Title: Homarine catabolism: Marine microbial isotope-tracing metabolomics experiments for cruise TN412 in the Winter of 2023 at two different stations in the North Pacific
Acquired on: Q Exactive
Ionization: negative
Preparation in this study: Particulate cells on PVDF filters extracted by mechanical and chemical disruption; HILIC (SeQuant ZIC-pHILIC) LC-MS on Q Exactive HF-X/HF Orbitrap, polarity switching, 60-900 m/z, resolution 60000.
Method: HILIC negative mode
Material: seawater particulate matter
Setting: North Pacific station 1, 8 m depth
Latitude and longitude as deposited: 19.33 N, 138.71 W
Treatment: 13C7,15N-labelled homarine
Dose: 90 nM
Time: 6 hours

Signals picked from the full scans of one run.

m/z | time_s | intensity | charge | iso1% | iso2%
389.877 | 1482 | 1.8e6 | - | - | -
652.789 | 1482 | 1.6e6 | - | - | -
760.753 | 1482 | 1.5e6 | - | - | -
674.798 | 1482 | 1.4e6 | - | - | -
877.708 | 1482 | 1.4e6 | - | - | -
507.836 | 1482 | 1.3e6 | - | - | -
610.824 | 1482 | 1.1e6 | - | - | -
431.868 | 1482 | 9.7e5 | - | - | -
739.761 | 1482 | 9.3e5 | - | - | -
716.788 | 1482 | 8.4e5 | - | - | -
724.774 | 1482 | 7.4e5 | - | - | -
758.782 | 1482 | 7.1e5 | - | - | -
527.330 | 1482 | 7.1e5 | - | - | -
683.775 | 1482 | 7.1e5 | - | - | -
897.706 | 1482 | 6.4e5 | - | - | -
855.726 | 1482 | 5.8e5 | - | - | -
866.717 | 1482 | 5.6e5 | - | - | -
165.973 | 1482 | 5.5e5 | - | - | -
811.762 | 1482 | 4.9e5 | - | - | -
752.765 | 1482 | 4.6e5 | - | - | -
694.807 | 1482 | 4.4e5 | - | - | -
717.446 | 1482 | 4.2e5 | - | - | -
630.833 | 1482 | 4.2e5 | - | - | -
343.897 | 1482 | 4.0e5 | - | - | -
845.727 | 1482 | 3.8e5 | - | - | -
599.833 | 1482 | 3.7e5 | - | - | -
245.958 | 1482 | 2.7e5 | - | - | -
590.815 | 1483 | 2.0e6 | - | - | -
568.833 | 1483 | 1.6e6 | - | - | -
666.782 | 1483 | 1.1e6 | - | - | -
296.919 | 1483 | 1.0e6 | - | - | -
205.966 | 1483 | 7.9e5 | - | - | -
515.850 | 1483 | 6.7e5 | - | - | -
548.827 | 1483 | 6.0e5 | - | - | -
825.059 | 1483 | 5.1e5 | - | - | -
557.842 | 1483 | 4.1e5 | - | - | -
155.964 | 1483 | 3.6e5 | - | - | -
243.919 | 1483 | 3.5e5 | - | - | -
736.798 | 1483 | 3.3e5 | - | - | -
230.947 | 1483 | 2.9e5 | - | - | -
537.833 | 1484 | 1.7e6 | - | - | -
663.807 | 1484 | 9.6e5 | - | - | -
183.983 | 1484 | 5.4e5 | - | - | -
146.979 | 1484 | 3.1e5 | - | - | -
261.918 | 1484 | 2.7e5 | - | - | -
295.405 | 1485 | 1.1e6 | - | - | -
129.030 | 1485 | 3.1e5 | - | - | -
230.936 | 1486 | 1.2e6 | - | - | -
190.954 | 1486 | 1.2e6 | - | - | -
468.856 | 1486 | 6.3e5 | - | - | -
124.971 | 1486 | 3.5e5 | - | - | -
527.831 | 1487 | 4.6e5 | - | - | -
86.024 | 1488 | 1.9e6 | - | - | -
171.960 | 1488 | 5.6e5 | - | - | -
789.780 | 1488 | 4.8e5 | - | - | -
83.024 | 1488 | 7.6e6 | - | - | -
68.013 | 1488 | 6.4e6 | - | - | -
106.040 | 1488 | 5.8e6 | - | - | -
122.035 | 1488 | 2.2e6 | - | - | -
136.051 | 1488 | 2.0e6 | - | - | -
95.024 | 1488 | 1.8e6 | - | - | -
82.029 | 1488 | 1.5e6 | - | - | -
75.008 | 1488 | 1.3e6 | - | - | -
96.008 | 1488 | 1.2e6 | - | - | -
119.024 | 1488 | 9.7e5 | - | - | -
114.019 | 1488 | 7.1e5 | - | - | -
111.055 | 1488 | 6.6e5 | - | - | -
145.051 | 1488 | 6.2e5 | - | - | -
473.860 | 1488 | 6.1e5 | - | - | -
82.040 | 1488 | 5.4e5 | - | - | -
689.452 | 1488 | 5.0e5 | - | - | -
133.051 | 1488 | 4.4e5 | - | - | -
313.918 | 1488 | 3.8e5 | - | - | -
67.029 | 1488 | 3.5e5 | - | - | -
101.035 | 1488 | 3.3e5 | - | - | -
108.019 | 1489 | 1.2e6 | - | - | -
72.008 | 1489 | 6.5e5 | - | - | -
94.029 | 1489 | 5.8e5 | - | - | -
100.039 | 1490 | 3.3e5 | - | - | -
109.040 | 1494 | 5.5e6 | 1 | 7 | -
98.024 | 1494 | 2.4e6 | - | - | -
92.024 | 1494 | 2.1e6 | - | - | -
65.013 | 1494 | 1.9e6 | - | - | -
137.035 | 1494 | 1.0e6 | - | - | -
81.045 | 1494 | 9.5e5 | - | - | -
91.029 | 1495 | 2.7e6 | 1 | 5 | -
111.019 | 1495 | 1.3e6 | - | - | -
99.019 | 1495 | 1.2e6 | - | - | -
97.040 | 1495 | 9.9e5 | - | - | -
69.008 | 1495 | 9.0e5 | - | - | -
85.003 | 1495 | 7.9e5 | - | - | -
93.008 | 1495 | 7.5e5 | - | - | -
72.992 | 1495 | 6.0e5 | - | - | -
84.008 | 1495 | 5.5e5 | - | - | -
110.024 | 1495 | 4.7e5 | - | - | -
61.001 | 1496 | 4.4e5 | - | - | -
